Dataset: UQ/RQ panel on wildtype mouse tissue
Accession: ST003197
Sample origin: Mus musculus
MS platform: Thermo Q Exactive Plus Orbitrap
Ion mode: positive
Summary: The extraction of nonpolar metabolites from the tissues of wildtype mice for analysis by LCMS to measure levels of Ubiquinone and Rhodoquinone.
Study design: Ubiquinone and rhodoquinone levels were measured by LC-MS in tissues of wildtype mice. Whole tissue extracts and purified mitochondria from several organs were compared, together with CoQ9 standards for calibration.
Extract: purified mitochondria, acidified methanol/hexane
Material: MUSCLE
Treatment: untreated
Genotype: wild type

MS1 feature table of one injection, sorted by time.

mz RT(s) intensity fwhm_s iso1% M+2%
910.800 375 1.8e4 5 - -
673.529 375 1.8e4 14 - -
613.549 375 1.5e4 5 - -
742.616 375 1.4e4 7 - -
627.578 375 1.2e4 12 - -
974.812 375 2.1e4 6 - -
883.669 375 1.9e4 6 - -
748.544 375 1.8e4 10 - -
834.797 375 1.3e4 4 - -
792.768 375 1.3e4 6 - -
692.619 375 1.3e4 17 - -
760.580 376 2.2e4 23 - -
886.701 376 1.3e4 8 - -
738.545 377 2.4e4 30 - -
914.736 377 1.7e4 6 - -
959.700 377 1.5e4 5 - -
717.543 377 1.3e4 9 - -
733.545 377 1.3e4 15 - -
666.610 377 5.2e4 19 - -
608.618 377 4.5e4 10 58 -
636.599 377 4.2e4 39 44 -
682.631 377 2.1e4 9 - -
674.511 377 1.6e4 32 - -
677.474 377 1.6e4 10 - -
633.453 377 1.3e4 19 - -
611.579 378 5.3e4 5 - -
956.760 378 4.2e4 12 - -
613.609 378 3.5e4 14 - -
685.202 378 1.3e4 12 - -
733.552 378 1.7e4 10 - -
700.556 378 1.6e4 32 - -
648.461 378 1.5e4 23 - -
707.484 378 1.3e4 14 - -
686.418 379 4.9e4 10 - -
624.601 379 2.5e4 14 - -
939.742 379 2.2e4 14 - -
981.274 379 2.2e4 4 85 -
619.433 379 1.7e4 30 - -
863.612 379 1.5e4 6 - -
961.695 380 4.5e4 12 82 -
669.428 380 3.1e4 18 - -
774.438 380 2.0e4 7 - -
938.704 380 1.7e4 15 - -
673.538 380 1.7e4 4 - -
676.450 380 1.3e4 6 - -
650.433 380 2.0e4 10 64 -
747.532 380 1.8e4 12 - -
690.522 380 1.6e4 22 - -
881.778 381 3.5e4 7 48 -
639.411 381 1.3e4 14 - -
734.744 382 3.7e4 10 58 -
963.696 382 3.1e4 15 - -
717.710 382 2.1e4 10 - -
748.555 382 2.0e4 33 - -
790.589 382 1.5e4 42 - -
739.695 382 1.5e4 20 - -
762.766 382 1.4e4 18 - -
673.523 382 1.9e4 11 - -
661.497 382 1.8e4 14 - -
876.812 383 2.6e4 17 - -
649.428 383 2.5e4 19 - -
753.512 383 2.4e4 79 - -
730.707 383 2.0e4 6 52 -
829.740 383 1.5e4 5 - -
600.476 383 3.8e4 10 - -
679.483 383 3.5e4 43 - -
774.585 383 2.0e4 69 - -
835.579 383 1.9e4 4 - -
633.636 383 1.8e4 43 36 -
777.582 383 1.7e4 71 - -
884.697 383 1.6e4 3 - -
746.558 383 1.6e4 18 - -
659.512 383 1.4e4 22 - -
829.721 384 1.4e4 5 - -
964.708 384 1.4e4 17 - -
687.401 384 1.3e4 9 - -
855.753 385 3.7e4 14 - -
928.826 385 1.7e4 6 - -
863.609 385 1.6e4 6 - -
757.467 385 1.6e4 44 - -
902.836 385 3.1e4 8 - -
892.685 385 1.5e4 6 - -
766.528 386 3.9e4 234 48 -
751.525 386 2.3e4 44 - -
631.553 386 1.9e4 11 - -
804.776 386 1.7e4 10 - -
776.575 386 1.6e4 103 - -
934.690 386 1.4e4 7 - -
909.678 387 4.0e4 17 - -
723.509 387 3.2e4 214 - -
622.628 387 3.1e4 31 49 -
810.547 387 2.6e4 92 - -
883.658 387 2.5e4 12 - -
645.502 387 1.7e4 15 - -
939.724 387 1.4e4 7 - -
837.583 387 1.4e4 23 - -
865.666 387 1.4e4 5 - -
819.794 387 1.3e4 7 - -
941.719 387 1.3e4 5 - -
886.702 387 1.3e4 6 82 -
608.616 387 4.5e4 16 - -
654.609 387 3.9e4 38 55 -
815.655 387 3.9e4 7 52 -
799.685 387 3.6e4 6 - -
694.633 387 3.6e4 40 - -
912.712 387 2.6e4 9 - -
910.669 387 2.6e4 12 - -
732.555 387 2.6e4 21 - -
760.581 387 2.2e4 28 - -
661.506 387 2.1e4 6 41 -
656.522 387 1.7e4 37 - -
633.648 387 1.7e4 2 - -
617.469 387 1.7e4 35 - -
918.685 388 1.8e4 9 - -
619.631 388 1.7e4 33 - -
692.496 388 1.4e4 16 - -
687.414 388 1.4e4 11 - -
832.802 388 1.3e4 20 - -
794.735 388 4.3e4 7 63 -
605.618 388 2.4e4 33 - -
811.562 388 1.5e4 51 - -
710.511 389 2.6e4 41 - -
695.638 389 1.7e4 39 - -
724.511 389 1.5e4 25 - -
686.625 390 4.6e4 6 55 -
941.751 390 1.5e4 4 - -
944.728 390 1.3e4 17 - -
928.812 390 1.3e4 12 - -
730.551 390 1.9e4 4 - -
601.478 390 1.8e4 4 - -
832.638 390 1.5e4 18 - -
623.623 390 1.3e4 21 - -
618.633 391 3.3e4 32 - -
792.592 391 2.8e4 39 - -
915.708 391 1.5e4 11 - -
633.640 391 1.4e4 7 - -
864.786 391 1.3e4 6 - -
686.436 391 3.7e4 6 - -
679.479 391 3.1e4 4 - -
922.730 391 2.6e4 6 - -
637.598 391 1.8e4 7 - -
691.513 391 1.3e4 6 - -
611.590 392 4.4e4 20 - -
726.455 393 2.4e4 26 - -
665.627 393 2.2e4 26 - -
751.538 393 1.7e4 7 - -
962.685 393 1.7e4 5 - -
941.735 393 1.5e4 5 - -
881.646 393 2.6e4 4 - -
652.633 394 2.3e4 16 - -
686.424 394 5.2e4 14 - -
911.686 394 3.5e4 12 - -
884.679 394 2.8e4 10 - -
698.660 394 2.7e4 22 - -
885.689 394 2.6e4 23 - -
988.716 394 2.5e4 7 63 43
987.712 394 2.4e4 9 - -
948.719 394 2.3e4 6 - -
871.736 394 1.9e4 9 - -
858.660 394 1.9e4 10 - -
791.557 394 1.8e4 20 - -
819.593 394 1.6e4 18 - -
693.470 394 1.4e4 7 - -
962.695 395 1.8e4 6 - -
863.621 395 1.7e4 10 - -
918.711 396 2.5e4 12 - -
787.590 396 1.3e4 5 - -
912.818 397 3.6e4 8 - -
750.522 397 2.9e4 81 - -
885.702 397 2.2e4 7 - -
975.757 397 1.5e4 18 - -
883.690 398 5.3e4 6 46 -
933.712 398 3.5e4 8 56 -
949.686 398 1.9e4 6 - -
673.531 398 1.6e4 18 - -
880.627 398 4.3e4 18 - -
914.830 399 2.4e4 9 52 -
951.866 399 2.2e4 6 - -
703.402 399 2.1e4 8 - -
841.685 399 2.0e4 4 76 -
847.770 399 1.8e4 10 - -
857.679 399 1.6e4 4 - -
962.711 399 1.5e4 7 - -
731.491 399 2.4e4 22 - -
793.587 399 1.8e4 23 - -
682.637 400 3.9e4 28 - -
631.545 400 2.7e4 29 - -
949.695 400 2.2e4 6 - -
855.683 401 5.5e4 7 64 40
624.600 401 2.6e4 25 49 -
682.489 401 2.1e4 17 - -
876.838 401 1.5e4 4 - -
749.555 401 1.3e4 5 - -
974.756 401 3.1e4 10 81 -
951.687 401 2.5e4 6 - -
732.563 401 2.3e4 4 - -
751.515 401 1.7e4 9 - -
744.584 401 1.4e4 6 - -
790.590 401 1.3e4 13 - -
664.620 402 4.5e4 26 - -
